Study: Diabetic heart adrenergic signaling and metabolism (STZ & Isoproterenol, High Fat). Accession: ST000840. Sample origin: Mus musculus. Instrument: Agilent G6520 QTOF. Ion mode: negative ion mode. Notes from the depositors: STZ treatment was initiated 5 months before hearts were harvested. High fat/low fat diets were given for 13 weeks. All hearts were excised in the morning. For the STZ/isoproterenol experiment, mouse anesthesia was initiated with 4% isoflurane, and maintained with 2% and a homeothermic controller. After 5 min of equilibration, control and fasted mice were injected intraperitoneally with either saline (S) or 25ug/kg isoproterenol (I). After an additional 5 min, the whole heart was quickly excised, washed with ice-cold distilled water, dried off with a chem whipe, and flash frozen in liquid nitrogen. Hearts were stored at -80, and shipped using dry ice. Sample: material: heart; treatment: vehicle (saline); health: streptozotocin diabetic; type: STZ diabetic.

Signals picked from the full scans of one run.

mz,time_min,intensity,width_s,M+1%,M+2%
738.317,2.19,8.4e2,11,-,-
515.304,2.19,8.2e2,12,-,-
603.458,2.20,4.5e3,6,-,-
419.276,2.20,2.6e3,12,38,-
1090.205,2.20,2.5e3,11,-,-
605.461,2.20,1.8e3,8,-,-
780.532,2.20,1.7e3,14,66,-
421.206,2.20,1.5e3,12,-,-
1165.218,2.20,1.5e3,13,84,-
1149.175,2.20,1.4e3,14,93,-
513.313,2.20,1.4e3,8,-,-
1017.186,2.20,1.3e3,11,57,44
1164.221,2.20,1.2e3,13,-,-
1161.951,2.20,8.2e2,15,-,-
279.032,2.22,2.8e3,16,-,-
751.535,2.22,2.7e3,11,51,-
689.467,2.22,2.3e3,9,58,-
686.557,2.22,1.6e3,5,-,-
737.529,2.22,1.1e3,12,43,-
1015.190,2.22,1.0e3,10,92,-
881.515,2.22,8.6e2,10,-,-
593.340,2.22,8.1e2,15,-,-
700.573,2.24,4.6e3,13,-,-
577.320,2.24,3.2e3,10,-,-
701.566,2.24,2.9e3,8,-,-
579.321,2.24,2.1e3,5,-,-
1151.171,2.24,2.0e3,12,-,-
696.574,2.24,1.0e3,13,59,-
243.049,2.24,9.5e2,13,-,-
935.590,2.24,8.7e2,7,63,-
757.521,2.24,8.6e2,7,-,-
269.043,2.24,8.4e2,12,-,-
802.545,2.24,8.2e2,9,-,-
711.913,2.25,2.0e3,17,-,-
1167.216,2.25,9.9e2,10,-,-
185.012,2.25,9.5e2,10,-,-
993.912,2.25,8.8e2,8,-,-
729.496,2.27,4.9e3,12,49,-
790.529,2.27,4.6e3,6,-,-
661.457,2.27,2.5e3,9,-,-
675.553,2.27,1.7e3,11,-,-
128.027,2.27,1.6e3,30,-,-
737.315,2.27,1.1e3,13,-,-
449.311,2.27,1.1e3,10,-,-
984.966,2.27,1.0e3,12,-,-
745.898,2.27,9.4e2,14,-,-
674.559,2.29,3.5e3,12,-,-
1121.979,2.29,1.7e3,24,-,-
687.480,2.29,1.5e3,9,-,-
691.950,2.29,1.2e3,29,-,-
120.031,2.29,1.1e3,19,-,-
1163.221,2.29,9.3e2,14,-,-
993.922,2.29,8.8e2,13,-,-
841.936,2.30,3.7e3,17,23,-
1121.662,2.30,2.8e3,9,72,74
753.527,2.30,2.0e3,6,-,-
1159.954,2.30,1.8e3,16,40,-
676.556,2.30,1.6e3,12,-,-
779.531,2.30,1.3e3,13,-,-
938.961,2.30,1.2e3,23,-,-
613.877,2.30,1.2e3,14,-,-
1009.971,2.30,1.2e3,26,-,-
699.486,2.30,1.1e3,8,-,-
615.873,2.30,1.1e3,10,-,-
638.188,2.30,9.4e2,8,-,-
889.930,2.30,8.9e2,14,-,-
646.533,2.32,4.4e3,11,41,38
136.884,2.32,3.5e3,12,-,-
1112.949,2.32,2.0e3,22,-,-
124.000,2.32,1.9e3,13,-,-
135.886,2.32,1.1e3,12,-,-
877.920,2.32,1.0e3,16,-,-
501.080,2.32,1.0e3,7,-,-
323.063,2.32,8.5e2,10,-,-
93.028,2.34,4.4e3,7,-,-
635.186,2.34,2.9e3,16,55,54
321.061,2.34,2.6e3,10,-,-
991.918,2.34,2.2e3,15,-,-
309.264,2.34,1.6e3,12,-,-
515.131,2.34,1.4e3,11,45,-
129.020,2.34,1.3e3,19,-,-
710.922,2.34,1.1e3,12,-,-
367.228,2.35,4.4e3,4,-,-
395.078,2.35,1.5e3,12,-,-
375.310,2.35,1.4e3,4,-,-
717.500,2.35,9.6e2,13,-,-
331.252,2.37,3.0e3,6,27,-
885.524,2.37,1.5e3,10,-,-
697.472,2.37,1.1e3,4,-,-
662.288,2.39,3.8e3,8,41,-
253.204,2.39,2.8e3,7,-,-
465.109,2.39,1.8e3,5,-,-
606.555,2.39,1.5e3,13,-,-
1174.615,2.39,1.1e3,4,-,-
612.307,2.40,4.8e3,4,-,-
511.191,2.40,4.5e3,6,-,-
574.294,2.40,4.3e3,8,35,-
551.285,2.40,4.2e3,6,-,-
1024.534,2.40,4.0e3,6,-,-
251.189,2.40,4.0e3,5,-,-
847.590,2.40,3.2e3,10,-,-
1038.551,2.40,3.1e3,5,-,-
539.225,2.40,3.0e3,4,-,-
1014.549,2.40,2.8e3,6,55,-
489.212,2.40,2.3e3,6,-,-
515.220,2.40,2.3e3,5,-,-
512.218,2.40,2.2e3,7,-,-
1016.561,2.40,2.2e3,7,55,-
125.026,2.40,2.1e3,10,-,-
225.173,2.40,2.0e3,5,-,-
472.193,2.40,1.7e3,5,-,-
498.213,2.40,1.6e3,6,-,-
849.556,2.40,1.5e3,11,-,-
1040.562,2.40,1.0e3,4,-,-
744.515,2.40,9.7e2,46,-,-
415.285,2.40,9.7e2,14,-,-
135.039,2.40,8.5e2,8,-,-
564.335,2.42,4.7e3,5,-,-
295.214,2.42,4.7e3,8,-,-
793.531,2.42,4.6e3,23,-,-
1000.535,2.42,4.6e3,7,61,-
1002.549,2.42,4.0e3,7,50,-
518.303,2.42,4.0e3,10,-,-
461.250,2.42,3.6e3,8,45,-
550.293,2.42,3.5e3,7,-,-
224.057,2.42,3.2e3,8,-,-
297.230,2.42,2.9e3,6,-,-
242.069,2.42,2.5e3,6,-,-
520.316,2.42,2.4e3,5,31,-
642.319,2.42,2.2e3,7,-,-
810.499,2.42,2.0e3,10,62,-
824.527,2.42,1.8e3,7,-,-
446.178,2.42,1.7e3,5,-,-
579.526,2.42,1.7e3,9,-,-
536.258,2.42,1.6e3,6,-,-
804.537,2.42,1.5e3,25,-,-
966.549,2.42,1.5e3,6,66,-
500.339,2.42,1.5e3,4,-,-
503.277,2.42,1.4e3,9,-,-
913.548,2.42,1.3e3,12,74,-
478.300,2.42,1.3e3,7,-,-
802.550,2.42,1.1e3,5,-,-
227.190,2.42,1.0e3,4,-,-
271.216,2.42,9.5e2,7,-,-
616.305,2.42,8.5e2,4,-,-
1101.652,2.43,4.7e3,6,54,-
1073.626,2.43,4.6e3,7,59,78
608.360,2.43,3.2e3,7,34,-
460.238,2.43,3.1e3,10,-,-
678.327,2.43,3.1e3,9,40,25
393.225,2.43,2.8e3,7,26,-
498.322,2.43,2.2e3,6,-,-
419.240,2.43,2.0e3,9,-,-
708.325,2.43,1.8e3,5,48,-
994.579,2.43,1.5e3,6,-,-
526.287,2.43,1.5e3,7,-,-
836.517,2.43,1.5e3,9,61,-
267.182,2.43,1.4e3,7,-,-
885.514,2.43,1.3e3,16,-,-
168.038,2.43,1.0e3,5,-,-
449.246,2.43,1.0e3,7,-,-
78.954,2.43,1.0e3,8,-,-
468.229,2.45,4.6e3,8,-,-
1105.696,2.45,4.5e3,6,60,29
570.325,2.45,3.7e3,9,-,-
1051.613,2.45,2.9e3,6,42,-
952.534,2.45,2.8e3,8,57,-
423.235,2.45,2.4e3,8,-,-
296.069,2.45,2.1e3,9,-,-
241.071,2.45,2.0e3,9,-,-
597.367,2.45,1.9e3,9,-,-
970.578,2.45,1.6e3,8,59,-
981.564,2.45,1.5e3,6,-,-
269.205,2.45,1.4e3,5,-,-
488.261,2.45,1.3e3,8,-,-
636.328,2.45,1.3e3,9,-,-
545.297,2.45,9.2e2,11,-,-
916.562,2.45,8.5e2,6,-,-
180.009,2.47,4.5e3,9,-,-
946.582,2.47,4.4e3,6,57,20
596.355,2.47,4.2e3,6,-,-
496.263,2.47,4.1e3,5,-,-
492.292,2.47,3.9e3,9,25,-
928.536,2.47,3.5e3,8,51,-
1025.593,2.47,3.3e3,5,-,-
479.281,2.47,3.0e3,9,-,-
930.551,2.47,2.8e3,8,54,-
544.300,2.47,2.8e3,9,-,-
958.577,2.47,2.7e3,8,59,-
124.993,2.47,2.7e3,9,-,-
974.607,2.47,2.7e3,7,68,-
607.333,2.47,2.4e3,6,-,-
1027.590,2.47,1.8e3,9,48,-
942.554,2.47,1.7e3,8,59,-
957.569,2.47,1.6e3,6,-,-
954.550,2.47,1.5e3,8,50,-
491.225,2.47,1.5e3,6,-,-
466.292,2.47,1.3e3,9,-,-
664.339,2.47,1.3e3,7,-,-
972.594,2.47,1.2e3,5,-,-
611.378,2.47,1.1e3,6,-,-
442.263,2.47,9.7e2,7,-,-
546.293,2.47,8.2e2,7,-,-
618.317,2.48,4.2e3,7,36,-
590.290,2.48,4.1e3,7,45,20
1081.652,2.48,3.9e3,8,61,45
918.552,2.48,2.9e3,7,-,-
239.153,2.48,2.6e3,6,-,-
332.045,2.48,2.4e3,10,-,-
356.087,2.48,2.3e3,7,-,-
485.241,2.48,1.4e3,12,-,-
241.169,2.48,1.2e3,5,-,-
447.263,2.48,9.9e2,8,-,-
634.360,2.50,4.0e3,8,42,-
431.200,2.50,3.2e3,8,-,-
521.228,2.50,1.2e3,7,-,-
467.177,2.52,2.3e3,6,-,-
588.245,2.52,1.6e3,6,-,-
473.244,2.52,1.2e3,7,-,-
580.941,2.52,8.8e2,10,-,-
134.886,2.53,3.9e3,19,-,-
616.271,2.53,2.0e3,5,-,-
493.190,2.53,1.6e3,9,-,-
660.237,2.53,1.1e3,11,-,-
794.923,2.53,9.1e2,10,-,-
530.946,2.53,8.4e2,7,-,-
636.195,2.53,8.2e2,19,-,-
480.950,2.55,8.4e2,7,-,-
844.917,2.55,8.3e2,15,-,-
154.938,2.57,1.6e3,24,-,-
132.991,2.58,1.2e3,11,-,-
263.032,2.58,1.1e3,13,-,-
263.098,2.60,1.4e3,8,-,-
505.175,2.60,1.0e3,10,-,-
654.470,2.60,9.2e2,24,-,-
112.043,2.62,2.1e3,27,-,-
834.481,2.62,1.3e3,20,-,-
824.505,2.63,2.2e3,15,-,-
289.125,2.63,1.6e3,15,-,-
820.558,2.63,9.6e2,17,-,-
430.953,2.63,8.5e2,6,-,-
519.089,2.63,8.3e2,20,-,-
172.948,2.65,2.2e3,48,-,-
538.276,2.65,1.8e3,10,-,-
826.471,2.65,1.4e3,16,-,-
191.063,2.65,1.3e3,24,-,-
850.499,2.65,1.0e3,7,-,-
727.500,2.65,9.9e2,24,-,-
255.076,2.65,9.6e2,17,-,-
208.060,2.65,9.5e2,20,-,-
539.271,2.65,8.2e2,11,-,-
832.475,2.67,1.8e3,18,51,-
643.537,2.67,8.5e2,20,-,-
848.565,2.70,3.2e3,74,45,-
514.274,2.70,1.9e3,9,36,-
141.008,2.70,1.2e3,72,-,-
599.214,2.70,1.2e3,4,-,-
836.497,2.70,1.2e3,20,61,-
258.909,2.70,1.0e3,16,-,-
630.332,2.70,8.3e2,6,-,-
411.092,2.72,1.4e3,14,-,-
282.027,2.72,1.1e3,28,-,-
303.049,2.72,9.0e2,5,-,-
181.060,2.72,8.5e2,12,-,-
913.535,2.72,8.3e2,6,-,-
116.956,2.73,1.1e3,23,-,-
248.960,2.73,1.1e3,47,-,-
330.965,2.73,8.7e2,10,-,-
465.112,2.73,8.6e2,12,-,-
889.517,2.75,1.3e3,5,-,-
794.515,2.75,9.1e2,9,-,-
862.488,2.77,2.6e3,10,56,54
810.488,2.77,1.1e3,16,-,-
854.490,2.77,8.1e2,21,-,-
271.087,2.78,1.2e3,5,-,-
640.172,2.80,2.6e3,8,32,66
600.197,2.82,2.8e3,14,35,-
886.524,2.82,2.7e3,16,75,-
599.207,2.82,2.5e3,62,-,-
1091.571,2.82,1.8e3,12,66,-
604.195,2.82,1.6e3,6,36,-
1129.468,2.82,1.3e3,10,69,61
1019.573,2.82,1.2e3,19,67,-
579.231,2.82,1.2e3,12,-,-
641.174,2.82,9.0e2,8,-,-
598.189,2.83,3.9e3,15,-,-
607.260,2.83,1.2e3,12,-,-
401.081,2.83,9.2e2,18,-,-
326.096,2.85,3.4e3,29,27,-
578.231,2.87,3.5e3,11,-,-
560.218,2.87,2.9e3,13,33,31
1087.483,2.87,2.2e3,11,66,-
110.019,2.87,1.2e3,26,-,-
465.114,2.87,1.1e3,19,-,-
606.257,2.88,3.5e3,11,-,-
329.234,2.88,2.9e3,13,21,-
214.037,2.88,2.7e3,15,-,-
624.203,2.88,9.1e2,11,-,-
1047.526,2.90,2.3e3,7,-,-
985.538,2.90,2.0e3,11,62,-
250.133,2.92,1.3e3,6,-,-
309.206,2.92,1.0e3,11,-,-
488.291,2.92,9.6e2,16,-,-
1024.508,2.92,8.7e2,10,-,-
759.538,2.92,8.1e2,14,78,-
594.201,2.92,8.1e2,7,-,-
522.243,2.93,3.5e3,14,39,-
266.077,2.93,2.5e3,28,19,-
558.217,2.93,2.5e3,19,27,-
1009.536,2.93,1.4e3,12,69,72
1001.527,2.95,4.6e3,10,65,-
498.241,2.95,3.8e3,14,30,-
534.224,2.95,1.4e3,5,-,-
484.269,2.95,1.2e3,14,-,-
300.186,2.95,1.0e3,10,-,-
977.529,2.97,4.7e3,10,67,54
321.195,2.97,3.9e3,8,-,-
989.562,2.97,3.7e3,10,44,26
395.237,2.97,2.6e3,8,-,-
937.540,2.97,2.5e3,18,75,91
504.287,2.97,2.2e3,16,-,-
140.004,2.97,2.2e3,18,-,-
351.205,2.97,1.8e3,8,-,-
1023.512,2.97,1.6e3,10,61,-
1008.555,2.97,1.1e3,9,-,-
448.264,2.97,1.1e3,13,-,-
409.238,2.97,1.0e3,12,-,-
1000.511,2.97,9.6e2,13,-,-
298.171,2.97,9.5e2,5,-,-
1043.522,2.97,8.8e2,6,-,-
177.154,2.97,8.2e2,12,-,-
412.948,2.98,4.4e3,7,-,-
337.190,2.98,4.1e3,8,-,-
307.180,2.98,3.6e3,8,-,-
936.541,2.98,2.3e3,23,-,-
560.227,2.98,2.2e3,9,-,-
999.513,2.98,1.8e3,13,58,-
439.265,2.98,1.7e3,10,-,-
912.507,2.98,1.7e3,16,-,-
520.238,2.98,1.5e3,14,52,-
1043.539,2.98,8.1e2,12,60,-
943.578,3.00,2.9e3,10,51,-
494.223,3.00,2.6e3,15,-,-
506.304,3.00,2.5e3,15,34,-
425.237,3.00,2.5e3,9,30,-
941.562,3.00,2.1e3,10,43,-
458.246,3.00,2.1e3,15,35,-
915.545,3.00,1.9e3,8,49,-
490.305,3.00,1.8e3,10,37,-
168.980,3.00,1.6e3,10,-,-
964.557,3.00,1.0e3,9,-,-
991.918,3.00,9.2e2,81,-,-
381.221,3.02,4.3e3,9,-,-
917.565,3.02,3.7e3,11,50,20
981.556,3.02,3.7e3,11,54,-
957.560,3.02,3.2e3,9,51,-
945.593,3.02,2.5e3,11,53,-
256.222,3.02,2.0e3,18,-,-
931.554,3.02,1.7e3,10,56,-
953.531,3.02,1.6e3,9,60,-
469.264,3.02,1.5e3,8,-,-
562.286,3.02,1.4e3,12,-,-
965.564,3.02,1.4e3,12,57,74
929.542,3.02,1.1e3,10,-,-
434.248,3.02,1.1e3,13,-,-
812.495,3.02,8.5e2,29,-,-
236.019,3.02,8.5e2,24,-,-
474.243,3.03,4.3e3,12,-,-
959.576,3.03,4.2e3,8,52,-
536.227,3.03,3.7e3,14,41,-
534.218,3.03,2.3e3,8,35,-
323.177,3.03,2.0e3,8,-,-
241.061,3.03,2.0e3,12,-,-
411.226,3.03,1.2e3,4,-,-
933.561,3.05,4.4e3,10,53,-
367.210,3.05,3.0e3,11,36,24
955.542,3.05,2.7e3,11,-,-
486.274,3.05,1.5e3,18,38,-
984.558,3.05,1.5e3,4,-,-
558.300,3.05,1.5e3,27,-,-
518.247,3.05,1.1e3,18,-,-
244.056,3.05,9.0e2,11,-,-
557.308,3.05,8.9e2,19,-,-
552.198,3.05,8.9e2,12,-,-
494.302,3.06,3.2e3,16,37,-
318.966,3.06,1.7e3,7,-,-
455.261,3.06,1.4e3,11,-,-
812.485,3.06,1.2e3,13,-,-
496.221,3.06,1.2e3,14,-,-
146.019,3.06,1.1e3,75,-,-
935.542,3.06,9.4e2,11,-,-
905.534,3.06,8.7e2,12,-,-
397.209,3.08,3.5e3,9,24,-
483.297,3.08,2.6e3,10,-,-
522.250,3.08,2.6e3,8,-,-
467.289,3.08,2.3e3,7,-,-
596.203,3.08,1.0e3,13,-,-
377.218,3.08,8.3e2,8,-,-
279.149,3.10,4.1e3,9,-,-
441.233,3.10,2.5e3,9,27,-
